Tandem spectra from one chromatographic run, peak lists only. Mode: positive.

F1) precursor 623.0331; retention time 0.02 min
#ProductMz, Abundance
287.951, 73
331.955, 115
351.961, 72
393.973, 192
413.979, 162
415.974, 182
455.989, 178
457.983, 77
475.995, 250
477.990, 404
540.007, 1000
541.005, 143
558.018, 353
623.031, 934

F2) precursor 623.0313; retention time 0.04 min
#ProductMz, Abundance
289.944, 81
331.954, 129
351.962, 99
393.969, 251
413.976, 138
415.970, 149
455.986, 186
457.984, 80
475.993, 221
477.990, 414
540.006, 1000
541.008, 113
558.015, 282
623.032, 907

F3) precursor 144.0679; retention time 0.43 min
#ProductMz, Abundance
104.067, 52
112.000, 84
112.021, 344
113.005, 53
113.033, 1000
114.034, 186
115.030, 68
126.044, 213

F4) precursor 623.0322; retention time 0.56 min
#ProductMz, Abundance
204.976, 79
289.941, 97
331.952, 132
351.955, 90
393.972, 272
413.977, 235
415.977, 130
455.983, 156
475.993, 262
477.990, 415
540.007, 1000
541.006, 133
558.016, 428
623.033, 962

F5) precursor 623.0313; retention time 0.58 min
#ProductMz, Abundance
287.949, 82
290.930, 83
331.957, 119
351.959, 103
393.971, 260
413.977, 189
415.973, 163
455.987, 253
475.989, 264
477.989, 405
540.006, 1000
541.007, 154
558.019, 418
623.031, 958

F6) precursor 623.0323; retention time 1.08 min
#ProductMz, Abundance
289.946, 88
331.954, 144
351.960, 106
393.968, 219
413.978, 172
415.974, 109
455.986, 161
457.979, 70
475.995, 264
477.988, 403
540.008, 1000
541.016, 135
558.015, 327
623.032, 844

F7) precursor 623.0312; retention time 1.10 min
#ProductMz, Abundance
289.944, 80
331.955, 176
351.961, 117
393.971, 291
413.974, 167
415.971, 121
455.986, 201
457.983, 80
475.992, 263
477.988, 400
540.007, 1000
541.010, 130
558.019, 380
623.034, 834

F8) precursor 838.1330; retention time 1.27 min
#ProductMz, Abundance
144.058, 41
144.085, 220
146.099, 49
217.097, 276
218.105, 67
219.095, 54
540.013, 43
621.941, 112
622.032, 1000
623.028, 143
624.029, 44

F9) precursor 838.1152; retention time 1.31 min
#ProductMz, Abundance
144.082, 195
145.084, 94
217.100, 386
218.113, 104
605.564, 46
621.878, 77
622.034, 1000
623.018, 99

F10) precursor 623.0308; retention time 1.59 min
#ProductMz, Abundance
289.944, 80
331.952, 132
351.961, 101
393.972, 238
413.977, 165
415.971, 134
455.986, 208
457.985, 95
475.990, 221
477.988, 375
540.006, 1000
541.012, 112
558.017, 311
623.032, 814

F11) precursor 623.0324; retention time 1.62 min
#ProductMz, Abundance
289.946, 64
331.951, 119
351.957, 98
353.959, 68
393.969, 217
413.981, 194
415.973, 174
455.986, 188
475.994, 250
477.990, 435
540.005, 1000
541.010, 162
558.019, 363
623.033, 875

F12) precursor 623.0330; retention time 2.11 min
#ProductMz, Abundance
287.946, 71
331.951, 137
351.957, 99
353.959, 64
393.971, 252
413.975, 140
415.973, 158
455.988, 204
475.994, 282
477.988, 372
540.006, 1000
541.008, 99
558.017, 299
623.032, 830

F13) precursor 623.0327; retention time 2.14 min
#ProductMz, Abundance
289.940, 71
331.952, 141
351.961, 112
393.969, 257
413.975, 161
415.972, 165
455.988, 237
457.984, 85
475.994, 272
477.990, 448
540.006, 1000
541.014, 105
558.015, 352
623.032, 865

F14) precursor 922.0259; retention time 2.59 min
#ProductMz, Abundance
300.997, 56
301.070, 1000
302.076, 203
303.076, 48
323.052, 59
922.017, 321

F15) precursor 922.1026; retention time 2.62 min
#ProductMz, Abundance
279.087, 62
301.072, 1000
302.072, 137
303.061, 45

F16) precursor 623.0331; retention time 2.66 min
#ProductMz, Abundance
125.993, 68
329.959, 71
331.952, 130
351.962, 104
393.971, 214
413.972, 130
415.973, 161
455.986, 175
475.996, 237
477.986, 356
540.006, 1000
541.007, 117
558.019, 310
623.031, 871

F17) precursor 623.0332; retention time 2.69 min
#ProductMz, Abundance
289.945, 77
290.928, 86
331.952, 134
351.956, 79
393.970, 292
413.975, 150
415.974, 154
455.989, 211
475.995, 249
477.988, 430
540.008, 1000
541.004, 121
558.017, 321
623.029, 852

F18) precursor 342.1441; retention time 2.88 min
#ProductMz, Abundance
105.012, 112
105.038, 1000
106.034, 304
107.035, 58
124.042, 78
174.090, 70
174.115, 42
174.999, 49
175.090, 118
202.099, 87
220.109, 88

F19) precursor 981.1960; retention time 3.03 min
#ProductMz, Abundance
316.179, 265
317.186, 46
360.171, 1000
361.169, 213

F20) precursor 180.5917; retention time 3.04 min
#ProductMz, Abundance
116.041, 219
132.028, 325
135.049, 305
136.066, 447
148.054, 330
149.016, 210
155.064, 564
159.973, 228
162.057, 476
163.068, 1000
164.071, 260
172.089, 228
174.061, 648
175.069, 519

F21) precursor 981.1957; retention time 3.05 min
#ProductMz, Abundance
316.180, 265
317.184, 71
360.170, 1000
361.175, 242

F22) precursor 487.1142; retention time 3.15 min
#ProductMz, Abundance
108.049, 83
155.075, 51
156.015, 398
156.080, 469
157.021, 68
218.024, 114
230.080, 63
245.107, 171
311.023, 58
311.081, 1000
312.042, 74
312.079, 74
313.042, 43
313.085, 140

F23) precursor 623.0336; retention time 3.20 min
#ProductMz, Abundance
289.943, 112
331.953, 150
351.962, 107
393.973, 285
413.978, 182
415.975, 166
455.987, 185
457.976, 75
475.996, 223
477.991, 493
540.008, 1000
541.009, 137
558.019, 382
623.032, 901

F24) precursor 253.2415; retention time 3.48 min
#ProductMz, Abundance
96.074, 118
98.099, 186
110.077, 65
112.115, 273
127.052, 84
129.109, 70
135.095, 149
162.016, 66
195.092, 97
205.071, 68
224.106, 80
241.021, 67
251.127, 64
253.241, 1000

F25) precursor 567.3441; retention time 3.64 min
#ProductMz, Abundance
114.069, 37
209.065, 36
267.167, 30
315.144, 34
371.093, 33
441.281, 45
441.318, 68
442.327, 52
534.205, 33
549.308, 96
549.354, 71
550.334, 33
565.298, 79
567.343, 1000

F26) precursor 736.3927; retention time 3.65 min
#ProductMz, Abundance
175.155, 53
176.085, 75
177.030, 97
177.068, 1000
178.068, 110
211.121, 185
212.120, 67
223.119, 110
283.242, 302
284.250, 77
301.247, 95
302.082, 465
622.032, 65
718.379, 107

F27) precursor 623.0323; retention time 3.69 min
#ProductMz, Abundance
331.954, 124
351.961, 136
393.972, 305
395.966, 61
413.975, 146
415.971, 160
455.988, 188
457.982, 90
475.991, 202
477.989, 399
540.006, 1000
541.009, 131
558.015, 323
623.032, 971

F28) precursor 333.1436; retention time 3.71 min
#ProductMz, Abundance
174.098, 102
212.093, 116
213.109, 116
224.138, 202
226.074, 288
227.083, 140
227.119, 127
229.097, 120
229.137, 149
240.093, 216
241.099, 1000
255.114, 596
257.133, 220
283.108, 279

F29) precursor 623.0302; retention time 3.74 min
#ProductMz, Abundance
289.945, 69
331.952, 106
351.959, 91
393.970, 212
413.979, 154
415.971, 149
455.985, 198
457.984, 62
475.993, 238
477.992, 395
540.005, 1000
541.011, 127
558.017, 321
623.031, 971

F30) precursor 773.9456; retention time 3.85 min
#ProductMz, Abundance
337.253, 93
462.266, 1000
463.269, 323
464.267, 92
480.277, 135
481.282, 42
498.289, 47

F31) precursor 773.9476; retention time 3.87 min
#ProductMz, Abundance
337.253, 109
462.265, 1000
463.269, 304
464.267, 101
480.272, 134
498.289, 55

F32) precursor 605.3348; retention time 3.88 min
#ProductMz, Abundance
479.337, 30
480.322, 268
481.323, 88
482.315, 11
587.339, 13
605.336, 1000

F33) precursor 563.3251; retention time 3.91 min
#ProductMz, Abundance
419.317, 13
420.299, 125
421.304, 29
437.328, 50
438.309, 302
439.315, 78
440.299, 22
545.315, 145
546.321, 53
547.317, 19
560.265, 23
561.263, 13
563.326, 1000

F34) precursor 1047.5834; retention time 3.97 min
#ProductMz, Abundance
335.239, 76
460.251, 131
462.266, 118
478.261, 1000
479.265, 286
480.266, 133
496.272, 567
497.273, 160
498.275, 69
514.280, 349
515.284, 114
516.283, 40
532.298, 97
536.266, 110

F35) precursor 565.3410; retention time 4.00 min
#ProductMz, Abundance
384.281, 12
439.346, 22
440.326, 226
441.329, 71
509.306, 45
510.301, 15
547.338, 10
563.326, 15
565.340, 1000

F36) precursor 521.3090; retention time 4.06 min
#ProductMz, Abundance
126.021, 274
128.019, 242
148.008, 1000
159.119, 346
161.133, 226
187.155, 285
199.146, 208
255.211, 990
309.254, 276
337.236, 306
355.254, 252
357.266, 376
464.272, 234
482.276, 246

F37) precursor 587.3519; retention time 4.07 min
#ProductMz, Abundance
255.214, 16
462.336, 247
463.341, 78
464.355, 17
587.352, 1000

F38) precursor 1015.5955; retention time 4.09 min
#ProductMz, Abundance
126.026, 133
337.248, 109
355.260, 123
462.267, 415
463.274, 149
464.264, 60
480.279, 1000
481.282, 361
482.279, 130
496.271, 75
498.289, 320
499.287, 66
516.303, 66
538.282, 92

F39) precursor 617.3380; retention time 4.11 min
#ProductMz, Abundance
351.957, 51
393.966, 69
413.976, 61
415.968, 42
475.989, 61
478.002, 93
492.322, 246
493.327, 97
502.222, 69
520.240, 43
538.252, 56
540.011, 293
558.018, 84
617.334, 1000

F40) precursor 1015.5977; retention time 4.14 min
#ProductMz, Abundance
337.252, 164
462.266, 1000
463.270, 291
464.274, 161
465.282, 44
480.277, 422
481.282, 115
482.280, 41
498.287, 220
499.289, 63
516.298, 62

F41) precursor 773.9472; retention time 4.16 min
#ProductMz, Abundance
337.252, 171
338.255, 47
462.266, 1000
463.269, 308
464.267, 101
480.276, 434
481.281, 135
482.278, 40
498.288, 276
499.291, 86
516.299, 106

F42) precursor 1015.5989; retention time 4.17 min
#ProductMz, Abundance
337.252, 177
338.249, 47
462.267, 1000
463.269, 252
464.277, 102
480.278, 363
481.282, 85
498.287, 189
499.279, 44
516.302, 46

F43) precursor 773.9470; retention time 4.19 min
#ProductMz, Abundance
337.253, 186
338.256, 48
462.266, 1000
463.270, 299
464.268, 86
480.277, 503
481.281, 152
482.280, 41
498.287, 280
499.291, 81
516.297, 100

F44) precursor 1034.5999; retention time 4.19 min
#ProductMz, Abundance
337.251, 141
338.255, 42
462.266, 1000
463.269, 338
464.268, 99
480.277, 533
481.281, 188
482.278, 54
498.287, 319
499.291, 106
516.298, 137
517.301, 48
1031.594, 47

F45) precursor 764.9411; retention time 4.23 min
#ProductMz, Abundance
126.025, 103
337.253, 124
355.262, 56
461.276, 66
462.266, 411
463.270, 102
464.281, 232
465.284, 59
480.276, 1000
481.278, 250
482.281, 93
498.288, 279
499.292, 81
520.268, 208

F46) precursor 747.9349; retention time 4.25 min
#ProductMz, Abundance
464.281, 1000
465.285, 282
466.281, 81
480.276, 108
482.290, 110

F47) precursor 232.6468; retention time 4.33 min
#ProductMz, Abundance
105.076, 115
108.015, 130
119.091, 117
126.025, 1000
133.106, 77
135.119, 86
143.089, 78
145.103, 95
147.121, 173
159.121, 165
161.134, 132
173.135, 98
199.148, 80
201.165, 84

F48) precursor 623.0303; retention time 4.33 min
#ProductMz, Abundance
289.943, 66
331.954, 127
351.961, 76
393.967, 193
413.975, 150
415.973, 133
455.987, 212
457.980, 60
475.993, 234
477.990, 402
540.006, 999
541.007, 124
558.018, 324
623.031, 1000

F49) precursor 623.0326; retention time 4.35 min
#ProductMz, Abundance
289.944, 85
331.955, 112
351.961, 69
393.969, 208
413.977, 150
415.971, 131
455.986, 201
457.981, 70
475.993, 222
477.989, 360
540.007, 1000
541.006, 119
558.019, 276
623.031, 922

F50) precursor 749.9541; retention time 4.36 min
#ProductMz, Abundance
464.282, 1000
465.285, 312
466.283, 88
482.293, 128

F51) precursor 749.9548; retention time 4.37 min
#ProductMz, Abundance
464.282, 1000
465.285, 296
466.283, 93
482.292, 111

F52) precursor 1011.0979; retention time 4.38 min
#ProductMz, Abundance
462.270, 62
464.282, 1000
465.286, 267
466.282, 84
480.273, 70
482.292, 388
483.291, 115
498.290, 67
500.306, 144
504.276, 77
522.287, 721
523.289, 236
524.287, 56
999.603, 69

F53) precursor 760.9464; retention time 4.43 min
#ProductMz, Abundance
464.188, 54
464.281, 1000
465.287, 353
466.283, 98
482.290, 125
483.297, 50
486.263, 236
487.267, 79
504.272, 260
505.277, 84
522.286, 579
523.286, 149

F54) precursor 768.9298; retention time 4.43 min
#ProductMz, Abundance
339.273, 62
464.282, 1000
465.288, 337
466.286, 84
482.296, 71
502.236, 64
522.280, 43

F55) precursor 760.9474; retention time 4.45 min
#ProductMz, Abundance
464.281, 1000
465.288, 279
466.283, 76
482.295, 128
483.297, 47
486.262, 255
487.266, 58
504.273, 238
505.278, 90
522.285, 562
523.288, 180
524.285, 63

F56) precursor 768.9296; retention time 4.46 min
#ProductMz, Abundance
201.168, 77
339.263, 54
464.282, 1000
465.286, 306
466.274, 114
482.290, 109
502.228, 92
522.280, 45

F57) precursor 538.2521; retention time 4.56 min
#ProductMz, Abundance
176.155, 21
181.119, 23
233.158, 23
283.248, 37
299.060, 21
311.026, 20
343.270, 31
355.086, 20
502.163, 34
502.227, 45
503.234, 21
520.231, 134
521.246, 88
538.248, 1000

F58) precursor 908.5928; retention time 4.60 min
#ProductMz, Abundance
208.067, 49
339.271, 48
355.261, 41
464.281, 1000
465.280, 306
466.278, 164
482.290, 89

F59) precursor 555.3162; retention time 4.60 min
#ProductMz, Abundance
141.018, 149
161.135, 134
175.153, 105
181.127, 114
189.164, 123
201.168, 213
215.177, 77
233.159, 87
261.184, 114
283.242, 159
307.241, 106
325.252, 195
343.260, 1000
344.267, 278

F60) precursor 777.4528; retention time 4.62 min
#ProductMz, Abundance
339.268, 43
343.263, 110
344.264, 40
464.283, 1000
465.288, 288
466.277, 93
482.296, 146
483.295, 55
518.209, 44

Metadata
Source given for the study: animalia
Acquired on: maXis
Preparation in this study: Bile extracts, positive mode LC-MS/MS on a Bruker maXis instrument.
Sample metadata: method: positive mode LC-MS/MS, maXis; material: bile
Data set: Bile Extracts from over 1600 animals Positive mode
